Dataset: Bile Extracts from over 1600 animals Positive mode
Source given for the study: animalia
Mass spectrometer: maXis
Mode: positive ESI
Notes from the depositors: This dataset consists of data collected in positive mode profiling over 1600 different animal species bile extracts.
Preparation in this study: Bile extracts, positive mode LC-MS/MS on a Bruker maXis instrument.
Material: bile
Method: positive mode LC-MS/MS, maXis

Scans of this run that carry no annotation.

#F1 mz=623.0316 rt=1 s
125.991[5]
204.976[4]
269.936[4]
274.933[4]
287.951[4]
289.942[6]
290.928[5]
291.940[4]
329.958[5]
331.952[10]
333.950[4]
351.960[10]
353.956[6]
373.963[4]
393.967[25]
395.964[5]
413.975[16]
415.970[17]
455.985[19]
457.983[6]
475.994[23]
477.990[40]
478.985[4]
540.006[96]
541.007[14]
558.018[33]
559.024[4]
623.030[100]

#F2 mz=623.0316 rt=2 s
269.935[4]
287.945[4]
289.941[6]
290.927[6]
291.938[4]
311.950[4]
329.954[4]
331.954[12]
333.952[4]
349.965[4]
351.958[8]
352.947[3]
353.955[4]
373.960[4]
393.969[20]
395.961[4]
413.974[12]
415.971[14]
455.984[20]
457.983[7]
475.992[20]
477.989[39]
478.984[5]
540.006[100]
541.011[12]
558.017[34]
559.019[4]
623.032[91]

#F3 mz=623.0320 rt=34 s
125.993[4]
204.971[4]
245.937[4]
269.933[5]
287.947[6]
289.940[7]
290.926[4]
291.942[5]
329.957[4]
331.955[14]
333.945[4]
351.960[9]
353.949[6]
373.961[4]
391.975[4]
393.970[25]
395.966[6]
413.974[19]
415.972[14]
455.988[22]
457.981[6]
475.993[25]
477.989[39]
478.979[6]
540.006[100]
541.011[15]
558.018[33]
623.034[92]

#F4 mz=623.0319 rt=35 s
125.992[4]
269.934[4]
274.933[4]
287.951[5]
289.942[9]
290.929[6]
291.935[5]
309.951[4]
331.952[13]
351.961[11]
352.943[4]
353.955[5]
373.965[4]
393.970[24]
395.964[4]
411.976[4]
413.976[16]
415.973[10]
455.987[20]
457.980[7]
475.993[25]
477.990[39]
478.986[6]
540.006[100]
541.011[11]
558.016[34]
559.019[4]
623.032[98]

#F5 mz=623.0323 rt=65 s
125.991[5]
269.936[4]
287.949[4]
289.943[7]
290.928[4]
291.937[5]
329.957[5]
331.955[10]
333.952[5]
351.960[10]
352.939[4]
353.955[5]
373.963[4]
391.978[4]
393.969[22]
395.968[3]
413.975[17]
415.971[13]
455.987[20]
457.981[7]
475.994[22]
477.988[40]
478.989[4]
540.005[100]
541.011[13]
558.015[35]
559.023[4]
623.032[89]

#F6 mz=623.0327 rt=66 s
125.992[5]
269.938[4]
287.946[5]
289.945[9]
290.930[4]
291.939[5]
329.957[5]
331.951[13]
333.949[5]
351.958[8]
353.952[5]
373.966[4]
391.974[4]
393.969[22]
395.961[4]
411.982[3]
413.976[16]
415.970[14]
455.987[22]
457.986[7]
475.993[24]
477.989[40]
478.993[4]
540.006[100]
541.005[12]
558.016[32]
559.020[5]
623.031[92]

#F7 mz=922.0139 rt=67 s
288.000[1]
644.025[1]
677.970[4]
679.953[1]
729.974[1]
739.410[1]
790.004[2]
790.873[1]
922.015[100]

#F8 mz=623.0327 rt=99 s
125.991[4]
269.935[4]
274.932[4]
287.950[5]
289.942[7]
290.929[5]
291.936[5]
329.952[4]
331.955[11]
351.958[9]
352.945[4]
353.954[6]
373.965[4]
393.969[25]
395.966[5]
413.976[15]
415.971[15]
455.985[21]
456.992[4]
457.983[6]
475.993[21]
477.990[41]
478.996[7]
540.006[100]
541.007[13]
558.016[37]
559.015[5]
623.032[89]

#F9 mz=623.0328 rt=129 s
125.990[3]
269.939[5]
274.933[3]
287.947[6]
289.939[7]
290.926[4]
291.939[5]
311.944[4]
329.955[5]
331.953[12]
351.960[8]
353.956[6]
373.962[5]
391.974[4]
393.971[22]
395.967[5]
413.975[13]
415.971[14]
455.983[18]
457.978[5]
475.992[23]
477.987[41]
478.987[6]
540.005[100]
541.008[13]
558.016[33]
559.018[4]
623.030[86]

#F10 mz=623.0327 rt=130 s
125.992[5]
204.976[4]
269.937[4]
287.949[5]
289.942[8]
290.926[6]
291.939[5]
311.943[4]
329.960[4]
331.952[15]
333.946[4]
351.957[10]
353.956[6]
373.967[4]
393.971[22]
395.966[5]
411.974[4]
413.976[15]
415.970[14]
455.987[23]
457.983[9]
475.993[26]
477.988[39]
478.986[5]
540.006[100]
541.012[12]
558.017[38]
623.033[90]

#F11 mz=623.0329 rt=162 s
204.975[4]
269.936[4]
274.934[4]
287.947[5]
289.945[8]
290.925[5]
291.940[6]
329.956[6]
331.951[12]
333.951[4]
351.960[10]
353.953[5]
373.962[6]
393.971[24]
395.967[5]
411.981[4]
413.974[16]
415.972[15]
455.984[21]
457.981[6]
475.995[24]
477.989[40]
478.987[5]
540.005[100]
541.010[15]
558.016[34]
559.019[5]
623.032[87]

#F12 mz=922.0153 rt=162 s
279.071[1]
301.032[5]
301.071[26]
302.040[1]
302.076[5]
303.057[2]
404.968[1]
485.987[1]
565.965[1]
624.430[1]
657.988[1]
693.459[1]
705.501[1]
789.984[3]
922.014[100]

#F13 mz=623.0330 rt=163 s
125.992[4]
204.975[4]
269.940[4]
287.947[6]
289.943[8]
290.927[3]
291.935[4]
331.952[12]
333.948[4]
351.959[7]
353.952[6]
373.962[4]
393.967[20]
395.967[4]
413.979[15]
415.974[13]
416.961[4]
455.987[22]
457.982[7]
475.993[23]
477.990[38]
478.992[5]
494.003[4]
540.005[100]
541.012[11]
558.016[34]
559.016[4]
623.033[88]

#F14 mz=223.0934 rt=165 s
100.933[6]
136.930[5]
180.068[5]
188.973[5]
190.956[5]
197.046[5]
208.053[5]
221.079[6]
223.093[100]

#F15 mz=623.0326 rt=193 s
204.975[5]
269.935[5]
287.949[6]
289.943[9]
290.926[5]
311.942[4]
329.958[5]
331.954[11]
333.944[5]
349.963[4]
351.956[9]
352.947[4]
353.953[4]
373.962[4]
393.967[26]
395.962[5]
411.976[5]
413.977[14]
415.971[16]
455.990[21]
457.984[7]
475.992[22]
477.989[38]
478.980[5]
540.006[100]
541.005[10]
558.015[34]
623.030[83]

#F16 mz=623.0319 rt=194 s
125.991[6]
204.973[4]
269.936[4]
274.929[4]
287.949[5]
289.944[8]
290.927[5]
291.936[6]
311.948[4]
331.954[13]
333.948[4]
351.959[10]
353.955[6]
373.966[6]
393.969[23]
395.970[5]
413.977[17]
415.973[15]
455.987[21]
457.980[8]
475.992[22]
477.987[43]
478.990[6]
540.006[100]
541.007[12]
558.016[31]
559.013[4]
623.033[89]

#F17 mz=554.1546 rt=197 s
178.987[5]
224.053[5]
235.095[51]
236.084[6]
236.104[7]
253.108[100]
254.064[6]
254.110[25]
302.208[5]
340.928[5]
358.029[5]
408.139[5]

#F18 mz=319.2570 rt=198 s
138.049[5]
171.102[4]
186.094[5]
197.074[6]
198.073[6]
209.111[4]
210.090[6]
211.084[5]
212.097[13]
213.101[19]
222.079[7]
225.063[9]
226.071[34]
227.079[6]
227.114[17]
228.111[8]
229.099[12]
230.105[5]
235.091[4]
240.094[17]
241.096[100]
242.101[15]
255.114[18]
256.096[32]
257.102[11]
268.090[4]
283.108[17]
284.094[11]

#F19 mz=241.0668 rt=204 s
103.055[4]
104.028[3]
104.065[3]
105.072[3]
121.029[2]
130.064[5]
134.062[2]
145.076[17]
156.931[2]
157.060[4]
164.076[2]
170.026[2]
170.073[16]
172.085[100]
173.089[8]
182.103[2]
189.037[2]
190.094[3]
197.997[5]
198.065[51]
200.049[4]
200.084[7]
202.022[2]
215.020[2]
216.076[88]
217.082[6]
218.088[6]
226.055[3]

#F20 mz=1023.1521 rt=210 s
251.050[10]
272.980[8]
273.028[100]
274.038[13]
295.005[25]
689.523[4]
862.023[4]
931.975[4]

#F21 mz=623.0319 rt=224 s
204.974[3]
269.938[6]
274.933[3]
287.943[4]
289.940[6]
290.927[6]
291.938[5]
329.950[4]
331.951[11]
333.952[3]
351.961[10]
353.956[4]
373.966[4]
393.971[25]
395.963[5]
411.976[4]
413.976[15]
415.974[13]
455.986[21]
457.980[7]
475.995[24]
477.990[43]
478.984[5]
540.006[100]
541.007[12]
558.019[32]
559.012[4]
623.031[92]

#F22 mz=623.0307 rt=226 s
125.992[4]
204.973[4]
269.940[5]
287.947[6]
289.944[8]
290.933[4]
291.939[5]
311.946[4]
329.958[4]
331.951[12]
351.960[11]
352.940[4]
353.953[6]
373.961[4]
393.970[24]
395.968[5]
413.975[15]
415.972[14]
455.986[18]
457.981[6]
475.993[26]
477.989[40]
478.983[5]
540.006[100]
541.005[13]
558.018[34]
559.021[4]
623.031[86]

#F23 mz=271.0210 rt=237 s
97.065[5]
99.950[5]
167.102[5]
171.042[5]
172.042[7]
183.026[7]
199.038[28]
219.060[5]
227.028[24]
227.990[5]
243.014[9]
271.023[100]

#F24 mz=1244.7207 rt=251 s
480.277[39]
481.281[11]
482.277[3]
498.287[61]
499.291[18]
500.289[6]
995.572[100]
996.576[60]
997.576[30]
998.578[10]
999.578[3]

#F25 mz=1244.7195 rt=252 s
480.277[36]
481.281[12]
482.280[4]
496.264[2]
498.287[60]
499.290[17]
500.288[5]
993.559[4]
994.562[2]
995.573[100]
996.577[61]
997.577[30]
998.578[11]
999.577[3]

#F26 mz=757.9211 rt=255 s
126.021[6]
148.003[13]
337.251[4]
355.257[5]
462.264[6]
480.276[78]
481.279[23]
482.273[6]
498.288[27]
499.291[8]
500.291[3]
502.263[3]
520.269[100]
521.273[28]
522.268[9]
523.275[2]

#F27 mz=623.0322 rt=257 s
125.991[5]
269.937[5]
287.949[6]
289.943[7]
290.927[5]
291.938[5]
329.957[4]
331.953[13]
333.951[3]
351.961[9]
352.944[4]
353.955[5]
373.964[4]
393.970[22]
395.964[5]
413.977[15]
415.972[14]
455.987[18]
457.982[6]
475.994[23]
477.990[41]
478.986[5]
494.005[3]
540.006[100]
541.009[12]
558.016[35]
559.026[4]
623.032[89]

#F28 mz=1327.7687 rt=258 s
480.276[41]
481.279[11]
482.283[4]
498.286[59]
499.291[16]
500.292[6]
995.572[100]
996.397[3]
996.576[60]
997.582[31]
998.584[9]
999.570[4]

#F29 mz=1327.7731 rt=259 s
480.278[46]
481.283[13]
482.275[3]
498.288[57]
499.292[20]
500.295[6]
995.575[100]
996.574[63]
997.581[29]
998.580[10]
999.575[3]

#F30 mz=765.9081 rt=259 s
126.020[19]
148.003[4]
267.160[2]
337.250[10]
338.257[3]
355.264[14]
356.262[3]
462.265[10]
463.263[3]
480.276[100]
481.279[23]
482.273[9]
483.279[2]
498.287[16]
499.291[6]
500.290[2]
515.320[2]
520.269[43]
521.267[9]
522.278[4]
536.237[4]
661.249[3]
